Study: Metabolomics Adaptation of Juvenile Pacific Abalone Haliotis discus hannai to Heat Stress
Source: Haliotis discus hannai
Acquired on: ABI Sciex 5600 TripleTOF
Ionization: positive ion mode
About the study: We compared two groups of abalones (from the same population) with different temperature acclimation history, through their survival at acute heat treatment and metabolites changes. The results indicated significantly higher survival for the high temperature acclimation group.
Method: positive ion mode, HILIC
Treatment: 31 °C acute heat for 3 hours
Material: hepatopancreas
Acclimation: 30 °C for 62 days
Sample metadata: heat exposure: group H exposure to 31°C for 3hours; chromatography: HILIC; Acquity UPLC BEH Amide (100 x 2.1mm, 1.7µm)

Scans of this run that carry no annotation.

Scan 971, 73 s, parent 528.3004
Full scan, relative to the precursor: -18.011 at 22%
abundant [over 30%]: 510.3810 / 492.1900 / 415.2422 / 411.1945 / 387.2579 / 344.2130 / 328.1671 / 326.2124 / 305.1599 / 282.1335 / 258.1037 / 235.1023 / 229.1505 / 211.1458 / 210.0670 / 203.1351 / 183.1493 / 177.1011 / 169.1052 / 157.0498 / 135.0965 / 133.0852 / 129.0553 / 128.0674 / 120.0684 / 117.0921 / 104.0715 / 91.0536 / 89.0626 / 86.0945 / 70.0676
less abundant [5 to 30%]: 335.2102 / 329.9949 / 329.1989 / 320.1142 / 314.1359

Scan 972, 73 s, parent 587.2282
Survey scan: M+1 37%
abundant [over 30%]: 543.2308 / 527.2036 / 511.2068

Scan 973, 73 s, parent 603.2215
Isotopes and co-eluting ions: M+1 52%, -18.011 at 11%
abundant [over 30%]: 587.2224

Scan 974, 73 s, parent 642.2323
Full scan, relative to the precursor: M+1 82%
abundant [over 30%]: 625.2430 / 603.2053 / 602.2013 / 586.2114
less abundant [5 to 30%]: 624.1928 / 603.5642 / 598.2490 / 587.2258 / 585.2728 / 582.2815 / 571.1720 / 566.1855 / 564.2378 / 559.2386 / 558.2255 / 547.2010 / 544.2203 / 543.1849 / 542.2421 / 528.2076 / 527.2004 / 526.2715 / 520.1835 / 513.2200 / 511.3116 / 504.1808 / 500.2223 / 498.1846 / 494.2091 / 493.2568 / 491.1648 / 445.2280 / 415.2365 / 344.2026 / 302.1528 / 233.1650

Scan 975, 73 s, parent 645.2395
abundant [over 30%]: 642.2267 / 603.2225 / 589.2332 / 588.2137 / 567.1924 / 533.2611 / 527.1940 / 133.0885
less abundant [5 to 30%]: 642.4047 / 627.1877 / 605.2156 / 602.1668 / 599.1740 / 598.2318 / 590.2365 / 586.2353 / 585.2184 / 583.2280 / 582.2272 / 558.2056 / 542.2224 / 541.2183 / 539.2064 / 534.1669 / 529.2125 / 528.1915 / 510.2065 / 502.3334 / 502.1413 / 482.1963 / 459.2552 / 369.1620 / 361.2293 / 283.1187 / 241.1567 / 235.1325

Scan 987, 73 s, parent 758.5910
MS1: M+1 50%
abundant [over 30%]: 503.0959 / 474.3749 / 436.1804 / 429.0952 / 415.0332 / 355.0649 / 281.0488 / 236.1572
less abundant [5 to 30%]: 740.4216 / 587.2428 / 577.6451 / 577.3412 / 570.3796 / 566.2324 / 563.2135 / 546.2350 / 543.1915 / 540.2805 / 532.1746 / 522.7700 / 508.2404 / 504.3638 / 504.0829 / 500.4140 / 434.8372 / 430.0768 / 369.1243 / 341.0215 / 323.2370 / 221.0881 / 184.0785 / 183.0979 / 171.1177 / 156.0336 / 147.0648 / 82.0528

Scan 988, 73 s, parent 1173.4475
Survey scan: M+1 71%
abundant [over 30%]: 587.2190
low abundance [up to 5%]: 758.5760

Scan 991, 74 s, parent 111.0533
abundant [over 30%]: 82.0554 / 81.0452
less abundant [5 to 30%]: 111.0561 / 83.0602 / 56.0522 / 55.0582 / 54.0380
low abundance [up to 5%]: 95.0605 / 81.9408 / 65.0464 / 53.0417 / 43.0295 / 42.0388

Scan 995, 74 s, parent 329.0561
abundant [over 30%]: 98.9844 / 97.0326
less abundant [5 to 30%]: 203.1832 / 195.0025 / 175.1132 / 137.0620 / 125.0605 / 123.0836 / 80.9769 / 55.0561
low abundance [up to 5%]: 195.1222 / 186.1051 / 185.1631 / 183.0771 / 181.1276 / 179.0815 / 177.1123 / 174.9923 / 173.0995 / 164.9951 / 163.0873 / 161.0961 / 147.1176 / 139.0582 / 135.1031 / 129.0249 / 128.0451 / 121.0853 / 104.0701 / 103.0434 / 101.0249 / 96.0495 / 95.0865 / 93.0734 / 91.0509 / 86.0972

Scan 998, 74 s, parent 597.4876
abundant [over 30%]: 597.4794 / 313.2698
less abundant [5 to 30%]: 580.2556 / 579.2845 / 565.2364 / 562.2269 / 561.2643 / 554.2154 / 553.2300 / 551.2189 / 550.2493 / 537.2113 / 521.2450 / 484.2413 / 464.1893 / 463.1756 / 459.1951 / 436.1833 / 418.1798 / 402.2110 / 401.2027 / 397.2494 / 343.0201 / 324.2231 / 301.1253 / 300.1361 / 237.1278 / 233.1199 / 228.1263 / 221.2240 / 201.1531 / 161.1068 / 131.1196 / 109.1040 / 81.0743 / 72.0804

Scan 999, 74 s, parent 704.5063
abundant [over 30%]: 704.5002 / 686.2576 / 597.2699 / 533.2450 / 531.2382
less abundant [5 to 30%]: 686.4048 / 651.3902 / 597.4725 / 597.1497 / 580.2285 / 579.3589 / 579.2473 / 567.2628 / 565.2331 / 562.2336 / 561.1811 / 552.2191 / 549.2181 / 548.2173 / 547.2406 / 535.2328 / 532.2363 / 525.2309 / 519.2354 / 508.2341 / 507.2240 / 413.2174 / 402.1857 / 401.1859 / 198.0540 / 197.0349 / 191.0995 / 189.1135 / 169.0468 / 118.0903 / 109.0820

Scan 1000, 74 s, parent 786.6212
abundant [over 30%]: 597.4863
less abundant [5 to 30%]: 768.4116 / 758.3866 / 744.5840 / 741.3130 / 735.0552 / 723.5452 / 710.2035 / 704.4107 / 704.2802 / 703.1804 / 698.5933 / 686.6884 / 686.1987 / 681.2052 / 679.2554 / 677.1511 / 676.2628 / 664.4636 / 663.2000 / 662.2268 / 658.4352 / 632.3930 / 631.9937 / 628.8041 / 626.2239 / 622.2389 / 608.4697 / 602.2325 / 589.7622 / 548.2470 / 533.2515 / 531.2382 / 504.3165 / 449.2669 / 313.2797

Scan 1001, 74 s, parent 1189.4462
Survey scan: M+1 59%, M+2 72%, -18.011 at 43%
abundant [over 30%]: 786.6280 / 603.2226 / 597.4828 / 588.2070 / 587.2259
less abundant [5 to 30%]: 1171.4486 / 998.4673 / 861.2318 / 828.0343 / 787.6176 / 786.4822 / 712.4185 / 671.2765 / 668.2725 / 614.3420 / 610.1590 / 609.2117 / 602.6464 / 602.2394 / 597.3420 / 589.2947 / 588.5991 / 586.1095 / 585.8577 / 585.2219 / 571.6693 / 571.1284 / 549.2576 / 515.3712 / 487.0005 / 467.3768 / 324.9016 / 323.8917

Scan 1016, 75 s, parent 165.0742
abundant [over 30%]: 163.0963 / 150.0415 / 148.0429 / 138.1004 / 137.0538 / 136.0455 / 134.0955 / 130.0662 / 120.0453 / 119.0344 / 109.0468 / 107.0806 / 105.0443 / 93.0557 / 91.0482 / 82.0706 / 79.0462 / 65.0102 / 55.0197
less abundant [5 to 30%]: 132.0772 / 124.0818 / 123.0618 / 120.9678 / 110.0956 / 108.0395 / 101.0249 / 97.0298 / 92.0499 / 83.0295 / 80.0325 / 74.0793 / 73.0500 / 68.0288 / 66.0373 / 59.0530 / 54.0421

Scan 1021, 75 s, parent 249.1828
abundant [over 30%]: 232.1148 / 231.1117 / 221.1090 / 204.1157 / 175.1113 / 169.0760 / 161.0247 / 160.0526 / 147.0529 / 139.0433 / 137.0505 / 135.0818 / 133.0642 / 131.0601 / 130.0518 / 128.0420 / 125.0605 / 123.0555 / 121.0667 / 119.0834 / 116.0634 / 111.0457 / 105.0717 / 97.0700 / 91.0576 / 86.0620 / 83.0628 / 74.0611 / 69.0480 / 67.0564 / 59.0530 / 57.0370 / 55.0572 / 43.0571 / 41.0416
less abundant [5 to 30%]: 68.0520

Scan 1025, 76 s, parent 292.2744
abundant [over 30%]: 292.2736 / 274.1165 / 244.2633 / 242.2557 / 151.1366 / 126.0178 / 107.0471 / 95.0852 / 89.0825 / 81.0705 / 79.0550 / 74.0611 / 71.0864 / 60.0452
less abundant [5 to 30%]: 202.1289 / 187.0610 / 175.0909 / 164.0398 / 161.0568 / 159.0940 / 158.1065 / 157.0463 / 155.0556 / 152.1038 / 150.1018 / 149.1238 / 148.1164 / 147.0682 / 145.0726 / 138.0542 / 135.0835 / 129.0457 / 128.0483 / 125.0433 / 122.0847 / 86.1011

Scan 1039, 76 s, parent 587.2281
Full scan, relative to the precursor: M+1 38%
abundant [over 30%]: 587.2225
low abundance [up to 5%]: 543.2308 / 511.2037

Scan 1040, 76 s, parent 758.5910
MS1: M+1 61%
abundant [over 30%]: 587.2225

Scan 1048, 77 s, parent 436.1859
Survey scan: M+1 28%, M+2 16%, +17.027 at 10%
abundant [over 30%]: 436.1834
less abundant [5 to 30%]: 418.1684 / 408.1910 / 390.1811 / 376.1611 / 299.1024 / 227.1066 / 189.1677 / 133.1015
low abundance [up to 5%]: 421.1508 / 377.1756 / 364.1519 / 362.1515 / 351.1358 / 347.1682 / 336.1655 / 311.0874 / 309.1102 / 285.1654 / 281.1008 / 259.1977 / 252.0955 / 223.1217 / 210.1098 / 173.0811 / 165.0963 / 157.0569 / 149.1084 / 147.1194 / 134.0760 / 121.1039 / 98.0986 / 70.0688 / 69.0725 / 46.0737 / 43.0230

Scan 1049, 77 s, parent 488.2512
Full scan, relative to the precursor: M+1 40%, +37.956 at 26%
abundant [over 30%]: 488.2512 / 436.1923 / 418.1741 / 408.1910 / 364.1519 / 359.1865 / 357.2237 / 357.0883 / 327.2540 / 326.1110 / 325.1525 / 286.1202 / 274.1817 / 270.1456 / 268.1721 / 257.1588 / 256.1591 / 247.0760 / 242.1420 / 241.1022 / 229.1123 / 227.0981 / 214.1541 / 205.0805 / 201.1093 / 197.1276 / 185.1650 / 177.0843 / 171.1159 / 155.0819 / 137.0522 / 133.0869 / 104.0587 / 93.0598 / 86.0998 / 70.0676

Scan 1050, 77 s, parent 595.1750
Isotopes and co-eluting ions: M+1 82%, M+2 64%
abundant [over 30%]: 578.2163 / 577.2368 / 567.2061 / 560.4724 / 560.2062 / 553.2632 / 552.2455 / 551.2256 / 550.2000 / 549.1754 / 539.2555 / 538.2835 / 535.2459 / 522.1438 / 515.2150 / 505.2164 / 494.1469 / 488.1984 / 417.2550 / 357.2078 / 357.0458 / 327.2540 / 312.1566 / 311.1295 / 297.0934 / 284.1175 / 283.0952 / 282.0794 / 256.1434 / 248.0666 / 243.1445 / 235.1197 / 205.1268 / 187.1149 / 133.0901 / 86.1037

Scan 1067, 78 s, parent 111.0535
abundant [over 30%]: 82.0541 / 81.0478
less abundant [5 to 30%]: 111.0561 / 83.0641 / 55.0562 / 54.0360
low abundance [up to 5%]: 56.0522 / 41.0416

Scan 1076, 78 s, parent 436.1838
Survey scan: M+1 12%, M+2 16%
abundant [over 30%]: 436.1806
less abundant [5 to 30%]: 418.1857 / 408.1797 / 377.1729 / 375.1507 / 364.1895
low abundance [up to 5%]: 349.1742 / 347.1264 / 323.1588 / 312.1194 / 309.1251 / 299.0830 / 276.0534 / 267.1100 / 245.1075 / 241.0586 / 227.1066 / 218.1373 / 195.1007 / 173.1255 / 169.0724 / 164.0759 / 159.0923 / 147.0802 / 134.0793 / 133.0950 / 131.0891 / 129.0729 / 120.0869 / 119.0712 / 116.0726 / 107.0777 / 95.0907 / 89.0573 / 84.0455 / 74.0612

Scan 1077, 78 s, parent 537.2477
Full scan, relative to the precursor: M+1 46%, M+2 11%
abundant [over 30%]: 537.2408
low abundance [up to 5%]: 535.5809 / 509.2422 / 504.0958 / 416.0389 / 415.0277 / 342.0137 / 282.0511 / 281.0443 / 148.0669 / 147.0700

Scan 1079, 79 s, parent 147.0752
abundant [over 30%]: 90.0574

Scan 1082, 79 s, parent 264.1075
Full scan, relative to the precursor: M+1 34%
abundant [over 30%]: 256.2964 / 247.0739 / 204.0957 / 198.1035 / 191.0782 / 176.0312 / 175.0742 / 158.0482 / 136.0406 / 128.0404 / 125.0873 / 123.0634 / 122.0599 / 120.0515 / 119.0528 / 115.0755 / 113.0614 / 112.0461 / 111.0354 / 110.0263 / 108.0498 / 101.0631 / 97.0659 / 93.0490 / 92.0176 / 91.0536 / 87.0438 / 85.0261 / 83.0564 / 81.0705 / 69.0713 / 59.0519 / 57.0339 / 55.0562 / 45.0380 / 41.0407

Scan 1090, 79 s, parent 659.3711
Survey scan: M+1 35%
abundant [over 30%]: 603.2159 / 147.0768
less abundant [5 to 30%]: 619.2177 / 587.2125 / 585.2187 / 581.2277 / 575.2264 / 571.1757 / 561.5509 / 560.2263 / 559.2356 / 558.2125 / 557.1837 / 555.1953 / 547.2145 / 546.2255 / 544.1879 / 543.2180 / 541.1859 / 528.2208 / 527.1878 / 526.2009 / 523.1912 / 500.1880 / 499.2016 / 496.1670 / 460.2679 / 459.2766 / 438.1698 / 400.0637 / 330.1278 / 309.1844 / 259.2068 / 205.1168 / 177.1068 / 90.0587

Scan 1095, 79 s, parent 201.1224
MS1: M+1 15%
abundant [over 30%]: 70.0677

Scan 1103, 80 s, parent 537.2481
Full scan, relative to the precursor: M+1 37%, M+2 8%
abundant [over 30%]: 537.2477
low abundance [up to 5%]: 509.2394 / 504.0899 / 416.0278 / 282.0537 / 281.0515 / 148.0636 / 147.0667

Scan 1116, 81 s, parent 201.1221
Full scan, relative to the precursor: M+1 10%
abundant [over 30%]: 70.0677

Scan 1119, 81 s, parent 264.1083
abundant [over 30%]: 247.0764 / 236.0928 / 218.0774 / 204.0317 / 200.1323 / 184.0807 / 177.0490 / 176.0426 / 175.1097 / 165.0838 / 162.0877 / 150.0693 / 148.0226 / 146.0256 / 138.0527 / 135.0559 / 134.0632 / 123.0791 / 122.0710 / 110.0324 / 109.1013 / 108.0572 / 101.0632 / 97.0521 / 95.0675 / 91.0537 / 87.0478 / 71.0533 / 69.0492 / 67.0600 / 60.0453 / 59.0520 / 57.0350 / 55.0562 / 44.0523 / 43.0212

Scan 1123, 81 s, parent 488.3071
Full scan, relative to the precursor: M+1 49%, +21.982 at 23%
abundant [over 30%]: 470.2894 / 357.2162 / 242.1511 / 86.0999
less abundant [5 to 30%]: 371.2094 / 327.2569 / 286.1705 / 284.2411 / 277.2201 / 274.1821 / 270.1459 / 268.1747 / 256.1707 / 254.1527 / 247.1647 / 229.0913 / 217.1549 / 215.1447 / 214.1564 / 203.1394 / 199.1852 / 171.1198 / 161.0945 / 155.0839 / 144.0641 / 143.1228 / 137.0490 / 136.0703 / 134.0843 / 133.0611 / 129.0698 / 107.0735 / 98.9888 / 93.0735 / 89.0614 / 45.0371

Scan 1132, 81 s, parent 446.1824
abundant [over 30%]: 342.0245 / 292.0843 / 187.1151 / 167.0741 / 164.0005 / 147.0633
less abundant [5 to 30%]: 429.2008 / 428.1359 / 410.2354 / 349.2744 / 341.0117 / 319.1927 / 303.2290 / 300.1463 / 291.1820 / 282.1175 / 274.0750 / 239.1254 / 234.0417 / 224.9604 / 199.1078 / 197.1180 / 189.0713 / 177.0883 / 144.0692 / 137.1001 / 133.0903 / 125.0592 / 109.1042 / 99.0517 / 95.0593 / 93.0627 / 91.0604 / 86.1012 / 70.0712 / 67.0577

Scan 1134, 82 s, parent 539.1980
abundant [over 30%]: 511.2617 / 418.0367 / 284.0492 / 283.0506 / 282.0467 / 281.0517 / 148.0636 / 147.0684
less abundant [5 to 30%]: 537.6063 / 506.0987 / 465.2078 / 417.0289 / 415.0253 / 392.9233 / 368.1671 / 348.1407 / 344.0155 / 343.0206 / 342.0219 / 329.9674 / 328.9547 / 327.9462 / 326.9698 / 300.0587 / 299.0615 / 264.9993 / 227.0391 / 224.0844 / 223.0842 / 222.0884 / 221.0801 / 201.1096 / 157.0483 / 149.0656 / 133.0919 / 74.0528

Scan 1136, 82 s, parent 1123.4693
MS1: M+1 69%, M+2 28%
abundant [over 30%]: 587.2200
less abundant [5 to 30%]: 588.2488 / 540.2585 / 537.2545 / 536.2745 / 535.2791 / 419.0228 / 327.2010
low abundance [up to 5%]: 589.2137 / 283.0506 / 133.0871 / 89.0627

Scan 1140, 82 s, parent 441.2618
abundant [over 30%]: 406.2033 / 297.2510 / 210.1466 / 198.1510
less abundant [5 to 30%]: 423.3513 / 354.2447 / 337.2125 / 336.2249 / 314.2781 / 279.1722 / 270.1526 / 253.1252 / 244.1997 / 243.1358 / 228.1583 / 227.1723 / 226.0490 / 209.1597 / 191.0996 / 180.0683 / 177.0956 / 174.0568 / 170.1541 / 163.1287 / 159.0480 / 145.0998 / 144.0657 / 142.0236 / 127.1151 / 121.0668 / 114.0947 / 111.0488 / 109.1056 / 100.1160 / 85.1039 / 67.0564

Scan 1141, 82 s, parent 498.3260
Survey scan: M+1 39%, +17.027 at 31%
abundant [over 30%]: 453.3391 / 356.2524 / 211.1419 / 183.1494
less abundant [5 to 30%]: 441.1340 / 435.3300 / 325.2210 / 314.2133 / 296.1956 / 259.2000 / 240.1345 / 87.0478 / 86.0985 / 70.0676
low abundance [up to 5%]: 438.2993 / 353.2325 / 327.1931 / 324.2309 / 287.2386 / 282.1904 / 209.1679 / 203.1412 / 198.1510 / 197.1297 / 177.1162 / 146.1223 / 143.0840 / 133.1064 / 126.0242 / 115.0921 / 101.0617 / 89.0666 / 72.0804 / 59.0541

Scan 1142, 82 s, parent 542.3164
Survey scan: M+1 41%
abundant [over 30%]: 397.2132 / 356.2391 / 342.2347 / 298.1408 / 197.1316 / 169.1309 / 101.0588 / 70.0723
less abundant [5 to 30%]: 514.2428 / 453.3361 / 388.2876 / 369.2109 / 324.2283 / 314.2058 / 312.1393 / 310.2157 / 294.1459 / 287.0552 / 283.0503 / 270.1341 / 268.1699 / 259.2113 / 254.2287 / 248.1464 / 245.1911 / 240.1367 / 239.1121 / 221.1426 / 219.1056 / 213.1580 / 211.1419 / 209.1232 / 183.0810 / 177.1124 / 134.0891 / 89.0626

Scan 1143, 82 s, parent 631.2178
abundant [over 30%]: 631.2242 / 542.3046
less abundant [5 to 30%]: 613.2457 / 510.0862 / 468.2463 / 429.2033 / 413.2490 / 411.2660 / 399.1985 / 398.1520 / 387.2140 / 386.2302 / 357.2052 / 345.0872 / 342.2269 / 336.1193 / 330.1356 / 324.1322 / 298.1457 / 297.1904 / 273.1427 / 270.1433 / 267.1169 / 247.1579 / 246.1470 / 245.1185 / 241.0914 / 205.0887 / 203.1352 / 187.1092 / 177.0863 / 169.0560 / 157.0499 / 147.0836 / 133.0821 / 131.0618

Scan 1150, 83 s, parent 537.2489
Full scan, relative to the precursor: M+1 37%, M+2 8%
abundant [over 30%]: 537.2441
low abundance [up to 5%]: 509.2487 / 416.0333 / 282.0559 / 281.0467
